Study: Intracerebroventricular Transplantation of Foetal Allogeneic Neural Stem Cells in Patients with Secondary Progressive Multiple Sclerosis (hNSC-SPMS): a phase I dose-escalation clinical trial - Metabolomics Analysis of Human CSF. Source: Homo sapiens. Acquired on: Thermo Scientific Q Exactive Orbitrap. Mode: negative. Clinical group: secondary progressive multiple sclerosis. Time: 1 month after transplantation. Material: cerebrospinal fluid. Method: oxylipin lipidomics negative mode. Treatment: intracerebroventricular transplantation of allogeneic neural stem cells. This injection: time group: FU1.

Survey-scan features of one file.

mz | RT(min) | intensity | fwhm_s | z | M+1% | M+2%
131.0354 | 1.86 | 1.6e5 | 31 | - | - | -
107.0350 | 1.86 | 1.2e5 | 26 | - | - | -
147.0666 | 1.86 | 1.2e5 | 30 | - | - | -
133.0509 | 1.86 | 1.1e5 | 27 | - | - | -
217.1091 | 1.86 | 1.1e5 | 64 | - | - | -
191.0932 | 1.86 | 1.1e5 | 64 | - | - | -
190.0980 | 1.86 | 9.9e4 | 65 | - | - | -
144.0557 | 1.86 | 9.3e4 | 29 | - | - | -
185.0816 | 1.86 | 5.9e4 | 67 | - | - | -
134.0713 | 1.86 | 4.8e4 | 68 | - | - | -
194.9237 | 1.86 | 3.7e4 | 74 | - | - | -
135.0665 | 1.86 | 3.3e4 | 64 | - | - | -
214.0732 | 1.86 | 2.8e4 | 22 | - | - | -
223.1085 | 1.86 | 2.0e4 | 3 | - | - | -
225.0073 | 1.87 | 1.7e5 | 4 | - | - | -
159.0668 | 1.87 | 1.4e5 | 29 | - | - | -
203.0933 | 1.87 | 1.1e5 | 65 | - | - | -
186.0778 | 1.87 | 6.0e4 | 21 | - | - | -
194.9732 | 1.87 | 6.0e4 | 30 | - | - | -
161.0824 | 1.87 | 4.9e4 | 29 | - | - | -
144.9224 | 1.87 | 4.7e4 | 105 | - | - | -
191.9467 | 1.87 | 4.6e4 | 130 | - | - | -
244.1203 | 1.87 | 4.0e4 | 24 | - | - | -
148.9178 | 1.87 | 3.9e4 | 114 | - | - | -
259.1199 | 1.87 | 3.8e4 | 68 | - | - | -
190.0728 | 1.87 | 3.2e4 | 30 | - | - | -
108.0554 | 1.87 | 3.0e4 | 32 | - | - | -
200.0935 | 1.87 | 3.0e4 | 27 | - | - | -
118.9315 | 1.87 | 2.9e4 | 36 | - | - | -
115.0289 | 1.87 | 2.4e4 | 5 | - | - | -
260.9163 | 1.87 | 2.4e4 | 73 | - | - | -
226.0066 | 1.87 | 2.3e4 | 3 | - | - | -
160.0619 | 1.87 | 2.3e4 | 9 | - | - | -
216.1139 | 1.87 | 2.2e4 | 8 | - | - | -
155.0353 | 1.87 | 2.1e4 | 4 | - | - | -
149.9359 | 1.87 | 1.3e5 | 137 | - | - | -
171.0668 | 1.87 | 1.2e5 | 29 | - | - | -
205.1090 | 1.87 | 1.1e5 | 62 | - | - | -
188.0823 | 1.87 | 7.1e4 | 68 | - | - | -
119.0603 | 1.87 | 5.5e4 | 70 | - | - | -
118.0497 | 1.87 | 5.5e4 | 64 | - | - | -
204.1138 | 1.87 | 5.0e4 | 66 | - | - | -
192.1137 | 1.87 | 4.4e4 | 65 | - | - | -
232.1201 | 1.87 | 3.7e4 | 23 | - | - | -
183.0665 | 1.87 | 3.3e4 | 38 | - | - | -
275.1515 | 1.87 | 2.6e4 | 65 | - | - | -
396.8911 | 1.87 | 2.0e4 | 23 | - | - | -
132.0556 | 1.88 | 2.4e5 | 66 | - | - | -
164.0821 | 1.88 | 1.8e5 | 69 | - | - | -
179.0930 | 1.88 | 4.1e4 | 66 | - | - | -
196.9713 | 1.88 | 2.7e4 | 26 | - | - | -
184.0620 | 1.88 | 2.2e4 | 18 | - | - | -
214.0982 | 1.88 | 2.1e4 | 11 | - | - | -
237.1357 | 1.88 | 2.1e4 | 13 | - | - | -
103.0135 | 1.88 | 1.9e4 | 6 | - | - | -
146.0714 | 1.89 | 9.3e4 | 67 | - | - | -
165.0185 | 1.89 | 4.7e4 | 34 | - | - | -
231.1248 | 1.89 | 4.2e4 | 66 | - | - | -
328.9040 | 1.89 | 3.2e4 | 81 | - | - | -
215.0929 | 1.89 | 7.5e4 | 84 | - | - | -
176.0921 | 1.89 | 4.8e4 | 36 | - | - | -
193.1089 | 1.89 | 4.2e4 | 61 | - | - | -
219.1248 | 1.89 | 3.7e4 | 62 | - | - | -
255.0876 | 1.89 | 2.9e4 | 5 | - | - | -
327.9224 | 1.89 | 2.3e4 | 21 | - | - | -
236.0930 | 1.89 | 2.2e4 | 4 | - | - | -
162.0776 | 1.89 | 2.2e4 | 9 | - | - | -
257.9135 | 1.89 | 1.9e4 | 3 | - | - | -
258.1360 | 1.90 | 2.7e4 | 29 | - | - | -
190.9493 | 1.90 | 2.4e4 | 34 | - | - | -
287.1507 | 1.90 | 2.2e4 | 40 | - | - | -
323.8846 | 1.91 | 2.4e4 | 110 | - | - | -
193.9261 | 1.91 | 1.1e5 | 87 | - | - | -
250.1560 | 1.91 | 1.9e4 | 10 | - | - | -
160.0871 | 1.92 | 2.2e4 | 15 | - | - | -
136.8933 | 1.93 | 4.1e4 | 6 | - | - | -
136.9313 | 1.93 | 2.2e4 | 32 | - | - | -
147.9202 | 1.93 | 7.6e4 | 98 | - | - | -
157.0861 | 1.94 | 2.4e5 | 7 | 1 | 10 | -
118.9257 | 1.94 | 8.7e4 | 66 | - | - | -
225.0739 | 1.94 | 6.6e4 | 4 | - | - | -
243.0180 | 1.95 | 5.6e4 | 4 | - | - | -
200.1287 | 1.95 | 5.4e4 | 4 | - | - | -
117.0589 | 1.95 | 2.2e4 | 6 | - | - | -
152.9671 | 1.95 | 2.1e4 | 3 | - | - | -
132.9223 | 1.96 | 6.7e4 | 82 | - | - | -
174.8631 | 1.96 | 2.6e4 | 42 | - | - | -
223.1085 | 1.96 | 1.9e4 | 5 | - | - | -
174.8864 | 1.97 | 2.1e4 | 32 | - | - | -
236.9121 | 1.97 | 2.0e4 | 21 | - | - | -
131.0353 | 1.98 | 6.4e4 | 4 | - | - | -
125.0596 | 1.98 | 2.2e4 | 41 | - | - | -
114.9328 | 1.99 | 9.5e4 | 126 | - | - | -
243.0877 | 1.99 | 2.0e4 | 17 | - | - | -
179.0343 | 2.00 | 2.0e4 | 2 | - | - | -
171.9460 | 2.00 | 1.9e4 | 20 | - | - | -
200.8805 | 2.00 | 1.9e4 | 26 | - | - | -
127.0389 | 2.01 | 3.6e4 | 90 | - | - | -
118.9256 | 2.01 | 8.3e4 | 8 | - | - | -
583.2567 | 2.02 | 6.7e4 | 3 | 1 | 37 | -
273.0983 | 2.02 | 4.1e4 | 24 | - | - | -
155.1068 | 2.03 | 4.3e4 | 8 | - | - | -
147.9566 | 2.03 | 3.8e4 | 87 | - | - | -
209.1291 | 2.03 | 2.6e4 | 21 | - | - | -
192.0225 | 2.03 | 2.1e4 | 28 | - | - | -
130.9825 | 2.03 | 3.6e4 | 146 | - | - | -
127.0753 | 2.03 | 2.0e4 | 43 | - | - | -
216.8534 | 2.04 | 4.4e4 | 92 | - | - | -
290.9405 | 2.05 | 2.1e4 | 9 | - | - | -
288.0894 | 2.05 | 2.6e4 | 2 | - | - | -
292.0733 | 2.06 | 2.7e4 | 2 | - | - | -
343.1400 | 2.07 | 3.9e4 | 5 | - | - | -
297.1344 | 2.08 | 5.7e4 | 9 | - | - | -
256.1556 | 2.08 | 2.6e4 | 4 | - | - | -
230.9555 | 2.09 | 1.9e4 | 14 | - | - | -
173.0813 | 2.10 | 8.1e4 | 56 | - | - | -
135.0440 | 2.10 | 6.3e4 | 150 | - | - | -
276.0782 | 2.10 | 2.6e4 | 2 | - | - | -
224.0928 | 2.11 | 2.6e4 | 26 | - | - | -
313.1295 | 2.12 | 2.1e4 | 20 | - | - | -
118.9256 | 2.13 | 7.3e4 | 3 | - | - | -
261.1355 | 2.14 | 4.2e4 | 75 | - | - | -
155.0704 | 2.14 | 2.7e4 | 66 | - | - | -
281.9685 | 2.15 | 5.7e4 | 7 | - | - | -
511.1165 | 2.15 | 3.7e4 | 114 | - | - | -
258.1711 | 2.15 | 3.6e4 | 3 | - | - | -
499.9494 | 2.15 | 3.2e4 | 4 | - | - | -
285.1346 | 2.15 | 2.9e4 | 28 | - | - | -
321.9999 | 2.15 | 2.5e4 | 5 | - | - | -
144.0445 | 2.15 | 2.3e4 | 38 | - | - | -
431.9614 | 2.15 | 1.3e5 | 4 | - | - | -
299.9347 | 2.15 | 1.1e5 | 6 | - | - | -
419.9775 | 2.15 | 4.8e4 | 3 | - | - | -
241.1083 | 2.15 | 4.6e4 | 34 | - | - | -
301.9317 | 2.15 | 4.1e4 | 6 | - | - | -
255.1241 | 2.15 | 3.3e4 | 32 | - | - | -
289.9059 | 2.15 | 2.9e4 | 4 | - | - | -
335.8887 | 2.15 | 2.4e4 | 5 | - | - | -
345.1558 | 2.15 | 2.2e4 | 15 | - | - | -
349.9171 | 2.15 | 1.9e4 | 4 | - | - | -
141.0910 | 2.15 | 1.9e4 | 52 | - | - | -
184.9153 | 2.15 | 1.9e4 | 15 | - | - | -
255.0107 | 2.16 | 2.2e5 | 4 | - | - | -
281.0100 | 2.16 | 1.3e5 | 4 | - | - | -
307.9478 | 2.16 | 1.1e5 | 5 | - | - | -
310.9313 | 2.16 | 9.6e4 | 5 | - | - | -
382.0053 | 2.16 | 8.8e4 | 3 | 1 | 23 | -
247.9633 | 2.16 | 8.1e4 | 5 | - | - | -
243.1237 | 2.16 | 7.9e4 | 13 | - | - | -
451.9882 | 2.16 | 7.1e4 | 3 | 1 | 31 | -
253.0150 | 2.16 | 6.8e4 | 5 | - | - | -
267.9640 | 2.16 | 6.5e4 | 4 | - | - | -
227.0155 | 2.16 | 5.9e4 | 4 | - | - | -
223.9738 | 2.16 | 5.8e4 | 4 | - | - | -
308.9304 | 2.16 | 5.3e4 | 3 | - | - | -
254.9367 | 2.16 | 5.0e4 | 4 | - | - | -
278.9943 | 2.16 | 4.9e4 | 4 | - | - | -
355.0472 | 2.16 | 4.6e4 | 3 | - | - | -
375.0533 | 2.16 | 4.5e4 | 2 | - | - | -
304.9326 | 2.16 | 4.5e4 | 4 | - | - | -
169.0861 | 2.16 | 3.8e4 | 55 | - | - | -
215.0094 | 2.16 | 3.6e4 | 151 | - | - | -
265.9654 | 2.16 | 3.2e4 | 4 | - | - | -
326.9255 | 2.16 | 2.8e4 | 4 | - | - | -
312.9343 | 2.16 | 2.7e4 | 3 | - | - | -
279.0308 | 2.16 | 2.4e4 | 4 | - | - | -
256.9336 | 2.16 | 2.2e4 | 4 | - | - | -
381.0264 | 2.16 | 2.0e4 | 2 | - | - | -
212.0452 | 2.16 | 2.0e4 | 2 | - | - | -
357.1556 | 2.16 | 2.0e4 | 19 | - | - | -
264.9659 | 2.17 | 2.8e5 | 4 | - | - | -
211.0459 | 2.17 | 1.9e5 | 4 | - | - | -
307.9842 | 2.17 | 9.1e4 | 6 | - | - | -
220.9755 | 2.17 | 8.8e4 | 4 | - | - | -
307.9320 | 2.17 | 4.5e4 | 4 | - | - | -
271.1191 | 2.17 | 3.4e4 | 34 | - | - | -
306.9307 | 2.17 | 2.7e4 | 4 | - | - | -
229.0113 | 2.17 | 2.5e4 | 4 | - | - | -
139.0753 | 2.17 | 1.9e4 | 20 | - | - | -
378.9186 | 2.17 | 1.9e4 | 73 | - | - | -
227.0926 | 2.17 | 5.0e4 | 30 | - | - | -
407.9842 | 2.17 | 3.2e4 | 4 | - | - | -
216.1238 | 2.17 | 3.2e4 | 147 | - | - | -
137.0233 | 2.17 | 3.0e4 | 106 | - | - | -
343.1762 | 2.17 | 1.9e4 | 8 | - | - | -
359.9460 | 2.18 | 4.5e4 | 7 | - | - | -
307.9682 | 2.18 | 3.2e4 | 6 | - | - | -
197.0816 | 2.18 | 2.5e4 | 42 | - | - | -
355.9874 | 2.19 | 6.2e4 | 6 | - | - | -
199.0971 | 2.19 | 5.5e4 | 37 | - | - | -
541.2659 | 2.19 | 5.0e4 | 3 | - | - | -
256.1556 | 2.19 | 2.4e4 | 3 | - | - | -
231.1136 | 2.19 | 1.9e4 | 3 | - | - | -
118.9256 | 2.20 | 6.6e4 | 4 | - | - | -
315.1451 | 2.20 | 2.8e4 | 26 | - | - | -
225.1129 | 2.21 | 3.8e4 | 21 | - | - | -
422.0707 | 2.21 | 2.5e4 | 2 | - | - | -
185.0996 | 2.21 | 2.4e4 | 2 | - | - | -
348.0336 | 2.21 | 2.4e4 | 2 | - | - | -
168.9885 | 2.22 | 2.7e4 | 16 | - | - | -
211.0973 | 2.23 | 4.1e4 | 19 | - | - | -
229.0688 | 2.23 | 1.9e4 | 77 | - | - | -
273.1352 | 2.24 | 3.4e4 | 46 | - | - | -
145.0859 | 2.25 | 6.3e4 | 65 | - | - | -
299.1501 | 2.25 | 3.4e4 | 25 | - | - | -
283.2644 | 2.25 | 2.6e4 | 90 | - | - | -
149.0598 | 2.25 | 2.5e4 | 29 | - | - | -
182.9206 | 2.25 | 2.2e4 | 70 | - | - | -
371.1711 | 2.25 | 2.2e4 | 25 | - | - | -
311.1501 | 2.25 | 2.1e4 | 22 | - | - | -
263.0086 | 2.25 | 2.0e4 | 61 | - | - | -
142.9951 | 2.25 | 1.9e4 | 46 | - | - | -
246.8862 | 2.25 | 1.9e4 | 4 | - | - | -
187.0969 | 2.25 | 2.2e5 | 14 | - | - | -
226.0065 | 2.25 | 1.8e5 | 3 | - | - | -
339.9559 | 2.25 | 1.5e5 | 3 | - | - | -
329.9273 | 2.25 | 1.2e5 | 3 | - | - | -
279.0127 | 2.25 | 7.9e4 | 3 | - | - | -
485.9777 | 2.25 | 6.7e4 | 2 | - | - | -
167.0193 | 2.25 | 5.8e4 | 4 | - | - | -
235.9259 | 2.25 | 5.7e4 | 70 | - | - | -
213.1129 | 2.25 | 5.5e4 | 28 | - | - | -
309.0141 | 2.25 | 5.1e4 | 3 | - | - | -
459.9991 | 2.25 | 3.8e4 | 2 | - | - | -
168.0294 | 2.25 | 3.3e4 | 3 | - | - | -
539.2500 | 2.25 | 3.2e4 | 2 | - | - | -
282.1326 | 2.25 | 3.1e4 | 3 | - | - | -
364.9461 | 2.25 | 2.8e4 | 2 | - | - | -
495.2239 | 2.25 | 2.6e4 | 4 | - | - | -
281.1392 | 2.25 | 2.4e4 | 17 | - | - | -
327.1450 | 2.25 | 2.4e4 | 23 | - | - | -
184.0972 | 2.25 | 2.3e4 | 26 | - | - | -
154.9952 | 2.25 | 2.3e4 | 70 | - | - | -
344.9607 | 2.25 | 2.1e4 | 2 | - | - | -
143.0339 | 2.25 | 2.0e4 | 51 | - | - | -
242.0377 | 2.26 | 2.1e5 | 2 | - | - | -
535.9968 | 2.26 | 1.9e5 | 2 | 1 | 46 | 25
277.0157 | 2.26 | 1.7e5 | 3 | - | - | -
243.0357 | 2.26 | 1.3e5 | 3 | - | - | -
227.0041 | 2.26 | 1.3e5 | 3 | - | - | -
287.0446 | 2.26 | 1.2e5 | 3 | - | - | -
343.9619 | 2.26 | 1.1e5 | 3 | - | - | -
291.0161 | 2.26 | 8.9e4 | 2 | - | - | -
340.9646 | 2.26 | 7.2e4 | 2 | - | - | -
311.0028 | 2.26 | 6.5e4 | 3 | - | - | -
296.9587 | 2.26 | 6.3e4 | 3 | - | - | -
209.0789 | 2.26 | 6.1e4 | 11 | - | - | -
730.1795 | 2.26 | 5.7e4 | 144 | - | - | -
331.9243 | 2.26 | 4.7e4 | 3 | - | - | -
168.1021 | 2.26 | 4.7e4 | 59 | - | - | -
297.9562 | 2.26 | 4.3e4 | 2 | - | - | -
390.0767 | 2.26 | 4.1e4 | 138 | - | - | -
285.0033 | 2.26 | 4.0e4 | 3 | - | - | -
298.9540 | 2.26 | 4.0e4 | 2 | - | - | -
331.0089 | 2.26 | 3.7e4 | 3 | - | - | -
342.9642 | 2.26 | 3.2e4 | 2 | - | - | -
283.0864 | 2.26 | 3.1e4 | 3 | - | - | -
269.1396 | 2.26 | 3.1e4 | 23 | - | - | -
286.9698 | 2.26 | 3.0e4 | 89 | - | - | -
329.1609 | 2.26 | 3.0e4 | 29 | - | - | -
333.9335 | 2.26 | 2.7e4 | 3 | - | - | -
331.0710 | 2.26 | 2.5e4 | 3 | - | - | -
323.9616 | 2.26 | 2.4e4 | 2 | - | - | -
324.9917 | 2.26 | 2.4e4 | 2 | - | - | -
411.9498 | 2.26 | 2.4e4 | 1 | - | - | -
507.9594 | 2.26 | 2.3e4 | 2 | - | - | -
194.0487 | 2.26 | 2.0e4 | 83 | - | - | -
389.9387 | 2.26 | 1.9e4 | 2 | - | - | -
210.9499 | 2.26 | 1.9e4 | 38 | - | - | -
223.3761 | 2.26 | 5.4e4 | 2 | - | - | -
465.1103 | 2.26 | 5.3e4 | 146 | - | - | -
257.1033 | 2.26 | 4.3e4 | 28 | - | - | -
658.1582 | 2.26 | 4.2e4 | 131 | 1 | 40 | -
222.6798 | 2.26 | 3.3e4 | 7 | - | - | -
313.1660 | 2.26 | 2.8e4 | 26 | - | - | -
283.1189 | 2.26 | 2.5e4 | 24 | - | - | -
122.8929 | 2.26 | 2.0e4 | 47 | - | - | -
333.9633 | 2.26 | 1.9e4 | 7 | - | - | -
365.9034 | 2.26 | 1.9e4 | 2 | - | - | -
551.1480 | 2.27 | 4.0e4 | 87 | 1 | 52 | -
183.1020 | 2.27 | 4.0e4 | 36 | - | - | -
125.0960 | 2.27 | 3.2e4 | 13 | - | - | -
595.1214 | 2.27 | 2.9e4 | 132 | - | - | -
584.1386 | 2.27 | 2.7e4 | 104 | - | - | -
335.9165 | 2.27 | 2.3e4 | 44 | - | - | -
355.1765 | 2.27 | 2.1e4 | 15 | - | - | -
341.1605 | 2.27 | 2.1e4 | 21 | - | - | -
216.9662 | 2.27 | 2.0e4 | 74 | - | - | -
153.0911 | 2.28 | 4.3e4 | 18 | - | - | -
172.1052 | 2.28 | 3.2e4 | 11 | - | - | -
188.1002 | 2.28 | 2.9e4 | 14 | - | - | -
572.1122 | 2.28 | 2.3e4 | 88 | - | - | -
301.1661 | 2.28 | 2.0e4 | 24 | - | - | -
167.0705 | 2.28 | 1.9e4 | 35 | - | - | -
239.0899 | 2.28 | 4.4e4 | 9 | - | - | -
150.0009 | 2.28 | 3.3e4 | 3 | - | - | -
173.0447 | 2.28 | 1.9e4 | 8 | - | - | -
193.0976 | 2.28 | 1.9e4 | 61 | - | - | -
245.1395 | 2.29 | 3.5e4 | 17 | - | - | -
209.0937 | 2.29 | 2.1e4 | 13 | - | - | -
171.1018 | 2.30 | 2.7e5 | 17 | - | - | -
104.9525 | 2.30 | 1.9e4 | 71 | - | - | -
567.0885 | 2.32 | 2.4e4 | 90 | - | - | -
297.0751 | 2.32 | 2.4e5 | 3 | 1 | 10 | 35
364.0216 | 2.32 | 9.9e4 | 3 | - | - | -
143.0703 | 2.32 | 8.4e4 | 180 | - | - | -
406.0209 | 2.32 | 7.3e4 | 3 | - | - | -
506.0368 | 2.32 | 5.4e4 | 3 | - | - | -
261.5377 | 2.32 | 5.0e4 | 2 | - | - | -
303.1453 | 2.32 | 4.1e4 | 4 | - | - | -
363.0237 | 2.32 | 3.7e4 | 3 | - | - | -
576.1160 | 2.32 | 3.6e4 | 2 | - | - | -
243.0877 | 2.32 | 3.4e4 | 3 | - | - | -
500.0903 | 2.32 | 3.4e4 | 90 | - | - | -
226.9970 | 2.32 | 3.3e4 | 71 | - | - | -
223.3744 | 2.32 | 3.0e4 | 4 | - | - | -
277.0935 | 2.32 | 2.8e4 | 3 | - | - | -
487.1829 | 2.32 | 2.8e4 | 2 | - | - | -
283.1554 | 2.32 | 2.8e4 | 17 | - | - | -
329.0737 | 2.32 | 2.7e4 | 3 | - | - | -
431.0108 | 2.32 | 2.7e4 | 2 | - | - | -
432.0091 | 2.32 | 2.5e4 | 3 | - | - | -
357.9241 | 2.32 | 2.3e4 | 62 | - | - | -
279.1093 | 2.32 | 2.3e4 | 2 | - | - | -
329.0856 | 2.32 | 2.2e4 | 2 | - | - | -
365.0194 | 2.32 | 2.2e4 | 2 | - | - | -
556.0560 | 2.32 | 2.2e4 | 2 | - | - | -
192.0660 | 2.32 | 2.0e4 | 2 | - | - | -
150.9877 | 2.33 | 6.8e4 | 3 | - | - | -
240.0638 | 2.33 | 6.2e4 | 10 | - | - | -
361.0236 | 2.33 | 6.0e4 | 3 | - | - | -
259.0828 | 2.33 | 4.7e4 | 5 | - | - | -
351.1303 | 2.33 | 4.3e4 | 3 | - | - | -
341.0647 | 2.33 | 4.3e4 | 3 | - | - | -
260.6570 | 2.33 | 4.2e4 | 2 | - | - | -
405.1919 | 2.33 | 4.1e4 | 3 | - | - | -
323.0543 | 2.33 | 3.9e4 | 3 | - | - | -
282.9948 | 2.33 | 3.1e4 | 4 | - | - | -
305.0884 | 2.33 | 2.8e4 | 5 | - | - | -
745.1389 | 2.33 | 2.1e4 | 22 | - | - | -
395.9919 | 2.33 | 2.0e4 | 2 | - | - | -
301.0059 | 2.33 | 1.4e5 | 4 | - | - | -
300.0255 | 2.33 | 8.5e4 | 4 | - | - | -
302.0052 | 2.33 | 3.4e4 | 3 | - | - | -
185.0422 | 2.33 | 2.6e4 | 90 | - | - | -
303.0030 | 2.33 | 2.3e4 | 5 | - | - | -
301.0233 | 2.34 | 6.5e4 | 4 | - | - | -
257.1395 | 2.34 | 5.9e4 | 21 | - | - | -
148.9791 | 2.34 | 3.2e4 | 77 | - | - | -
235.9443 | 2.35 | 6.2e4 | 50 | - | - | -
292.9953 | 2.35 | 2.0e4 | 2 | - | - | -
179.9850 | 2.35 | 2.3e4 | 2 | - | - | -
234.9110 | 2.36 | 2.1e4 | 67 | - | - | -
183.0040 | 2.37 | 1.3e5 | 6 | - | - | -
407.2077 | 2.37 | 8.9e4 | 2 | - | - | -
411.1580 | 2.40 | 1.5e5 | 4 | 1 | 25 | 35
207.9307 | 2.40 | 3.6e4 | 65 | - | - | -
428.0928 | 2.40 | 2.4e4 | 3 | - | - | -
465.2127 | 2.40 | 2.3e4 | 3 | - | - | -
218.9820 | 2.41 | 2.7e5 | 146 | - | - | -
391.0730 | 2.41 | 2.6e4 | 99 | - | - | -
232.9883 | 2.41 | 2.3e4 | 52 | - | - | -
287.0446 | 2.42 | 6.4e4 | 3 | - | - | -
279.0127 | 2.42 | 3.8e4 | 2 | - | - | -
367.9006 | 2.42 | 3.4e4 | 3 | - | - | -
127.0388 | 2.42 | 3.3e4 | 10 | - | - | -
645.1308 | 2.42 | 3.1e4 | 82 | 1 | 55 | 69
333.9332 | 2.42 | 3.0e4 | 2 | - | - | -
493.0694 | 2.42 | 2.1e4 | 72 | - | - | -
269.0340 | 2.42 | 2.1e4 | 1 | - | - | -
323.9615 | 2.42 | 2.0e4 | 2 | - | - | -
293.0129 | 2.42 | 1.9e4 | 1 | - | - | -
535.9966 | 2.43 | 3.1e5 | 2 | 1 | 34 | 23
581.1406 | 2.43 | 2.4e5 | 189 | - | - | -
226.0064 | 2.43 | 1.8e5 | 3 | - | - | -
291.0160 | 2.43 | 1.7e5 | 3 | - | - | -
242.0377 | 2.43 | 1.6e5 | 3 | 1 | 11 | -
227.0041 | 2.43 | 1.4e5 | 3 | - | - | -
243.0356 | 2.43 | 1.3e5 | 3 | - | - | -
185.1176 | 2.43 | 1.2e5 | 70 | - | - | -
343.9619 | 2.43 | 1.2e5 | 3 | - | - | -
331.0089 | 2.43 | 9.5e4 | 3 | - | - | -
277.0157 | 2.43 | 9.3e4 | 3 | - | - | -
303.9888 | 2.43 | 9.2e4 | 72 | - | - | -
357.0075 | 2.43 | 9.1e4 | 3 | - | - | -
385.9617 | 2.43 | 8.6e4 | 2 | 1 | 21 | -
375.9327 | 2.43 | 6.7e4 | 3 | - | - | -
309.0141 | 2.43 | 6.2e4 | 2 | - | - | -
340.9639 | 2.43 | 6.1e4 | 3 | - | - | -
485.9777 | 2.43 | 5.7e4 | 2 | - | - | -
365.9037 | 2.43 | 5.5e4 | 3 | - | - | -
223.3745 | 2.43 | 4.9e4 | 4 | - | - | -
222.6799 | 2.43 | 4.9e4 | 2 | - | - | -
447.0641 | 2.43 | 4.4e4 | 3 | - | - | -
283.0861 | 2.43 | 4.2e4 | 3 | - | - | -
342.9643 | 2.43 | 3.5e4 | 2 | - | - | -
383.9822 | 2.43 | 3.4e4 | 2 | - | - | -
156.9982 | 2.43 | 3.1e4 | 87 | - | - | -
744.1406 | 2.43 | 2.8e4 | 92 | - | - | -
459.9991 | 2.43 | 2.7e4 | 1 | - | - | -
